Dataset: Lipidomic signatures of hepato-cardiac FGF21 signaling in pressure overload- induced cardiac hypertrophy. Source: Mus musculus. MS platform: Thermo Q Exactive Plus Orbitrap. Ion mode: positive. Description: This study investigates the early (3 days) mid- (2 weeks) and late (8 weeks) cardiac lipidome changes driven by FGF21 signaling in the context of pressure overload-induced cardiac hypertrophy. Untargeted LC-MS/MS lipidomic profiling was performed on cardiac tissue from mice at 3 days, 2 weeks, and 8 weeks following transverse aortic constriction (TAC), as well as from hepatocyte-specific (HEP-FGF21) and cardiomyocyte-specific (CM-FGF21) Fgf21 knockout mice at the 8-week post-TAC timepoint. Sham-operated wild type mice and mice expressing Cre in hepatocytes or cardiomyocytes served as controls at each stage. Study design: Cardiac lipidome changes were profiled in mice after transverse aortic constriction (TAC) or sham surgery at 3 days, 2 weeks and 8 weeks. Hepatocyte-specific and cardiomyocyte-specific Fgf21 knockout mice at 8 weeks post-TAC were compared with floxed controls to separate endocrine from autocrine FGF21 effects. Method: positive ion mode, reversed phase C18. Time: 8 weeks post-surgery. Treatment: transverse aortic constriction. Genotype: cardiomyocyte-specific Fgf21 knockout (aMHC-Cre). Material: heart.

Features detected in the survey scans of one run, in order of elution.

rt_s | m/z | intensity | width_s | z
713 | 295.260 | 4.3e5 | 18 | -
713 | 198.197 | 4.1e5 | 21 | -
715 | 209.201 | 4.1e5 | 19 | -
715 | 705.520 | 3.9e5 | 22 | -
717 | 265.166 | 4.5e5 | 22 | -
717 | 321.254 | 3.9e5 | 17 | -
719 | 228.135 | 4.3e5 | 28 | -
721 | 244.202 | 6.8e5 | 314 | -
721 | 178.087 | 4.9e5 | 41 | -
721 | 252.179 | 4.3e5 | 69 | -
721 | 661.494 | 4.2e5 | 34 | -
721 | 779.558 | 3.9e5 | 15 | -
723 | 162.112 | 6.5e5 | 86 | -
723 | 880.622 | 5.2e5 | 22 | -
723 | 290.186 | 5.1e5 | 103 | -
723 | 275.175 | 4.8e5 | 67 | -
723 | 331.249 | 4.0e5 | 26 | -
723 | 543.384 | 3.8e5 | 11 | -
723 | 187.108 | 3.8e5 | 32 | -
725 | 223.156 | 4.8e5 | 86 | -
728 | 152.071 | 4.3e5 | 12 | -
728 | 181.145 | 4.2e5 | 13 | -
730 | 231.161 | 3.9e5 | 13 | -
732 | 162.103 | 4.8e5 | 35 | -
734 | 308.197 | 3.9e5 | 17 | -
734 | 295.260 | 3.7e5 | 11 | -
736 | 321.276 | 5.2e5 | 213 | -
736 | 919.691 | 5.2e5 | 8 | -
736 | 749.546 | 4.2e5 | 17 | -
738 | 252.182 | 5.6e5 | 146 | -
738 | 283.238 | 4.6e5 | 15 | -
738 | 304.202 | 4.6e5 | 81 | -
738 | 340.394 | 4.1e5 | 41 | -
739 | 280.221 | 3.9e5 | 15 | -
741 | 321.254 | 4.3e5 | 17 | -
743 | 278.242 | 4.3e5 | 12 | -
743 | 233.129 | 4.1e5 | 34 | -
745 | 272.212 | 4.1e5 | 17 | -
745 | 291.237 | 3.9e5 | 15 | -
745 | 186.128 | 3.9e5 | 11 | -
747 | 280.238 | 4.8e5 | 71 | -
749 | 748.622 | 6.0e5 | 21 | -
749 | 331.249 | 3.9e5 | 15 | -
751 | 197.202 | 6.6e5 | 210 | -
754 | 152.127 | 5.4e5 | 41 | -
754 | 307.213 | 4.4e5 | 63 | -
758 | 202.180 | 4.1e5 | 13 | -
758 | 236.195 | 4.0e5 | 25 | -
760 | 228.134 | 4.9e5 | 37 | -
760 | 284.197 | 4.1e5 | 15 | -
762 | 291.254 | 6.1e5 | 215 | -
762 | 254.150 | 5.0e5 | 32 | -
762 | 197.184 | 4.8e5 | 17 | -
762 | 295.260 | 4.3e5 | 20 | -
762 | 319.261 | 4.2e5 | 26 | -
764 | 704.560 | 7.4e5 | 13 | -
764 | 239.158 | 4.8e5 | 125 | -
764 | 265.210 | 4.6e5 | 13 | -
766 | 242.206 | 6.8e5 | 295 | -
766 | 171.113 | 5.4e5 | 34 | -
766 | 159.113 | 4.6e5 | 24 | -
766 | 214.192 | 4.4e5 | 17 | -
766 | 310.224 | 4.3e5 | 19 | -
766 | 152.071 | 4.0e5 | 41 | -
767 | 185.201 | 5.7e5 | 248 | -
767 | 230.186 | 4.6e5 | 54 | -
767 | 193.161 | 4.1e5 | 30 | -
769 | 223.156 | 5.2e5 | 32 | -
769 | 163.108 | 4.7e5 | 21 | -
769 | 157.097 | 4.5e5 | 15 | -
769 | 310.213 | 4.5e5 | 11 | -
769 | 181.145 | 4.1e5 | 9 | -
773 | 262.203 | 4.3e5 | 64 | -
783 | 183.157 | 5.1e5 | 108 | -
784 | 237.124 | 5.7e5 | 179 | -
786 | 396.332 | 8.1e5 | 63 | -
786 | 482.406 | 5.7e5 | 7 | -
786 | 242.150 | 4.2e5 | 13 | -
788 | 793.573 | 5.9e5 | 9 | -
788 | 279.182 | 4.7e5 | 58 | -
790 | 319.261 | 7.0e5 | 28 | -
790 | 590.427 | 6.4e5 | 9 | -
790 | 834.602 | 6.0e5 | 15 | -
790 | 238.180 | 5.3e5 | 37 | -
790 | 281.222 | 5.3e5 | 108 | -
792 | 388.394 | 6.2e5 | 11 | -
792 | 159.121 | 5.2e5 | 50 | -
794 | 321.254 | 5.6e5 | 50 | -
795 | 208.170 | 6.7e5 | 189 | -
797 | 253.210 | 6.5e5 | 267 | -
799 | 338.342 | 7.2e5 | 24 | -
799 | 224.187 | 6.9e5 | 13 | -
799 | 155.155 | 6.3e5 | 283 | -
799 | 202.180 | 5.7e5 | 32 | -
803 | 984.880 | 6.8e5 | 31 | -
805 | 152.127 | 5.8e5 | 38 | -
805 | 304.202 | 5.3e5 | 22 | -
805 | 256.191 | 5.2e5 | 31 | -
806 | 171.113 | 6.2e5 | 64 | -
806 | 209.176 | 5.9e5 | 345 | -
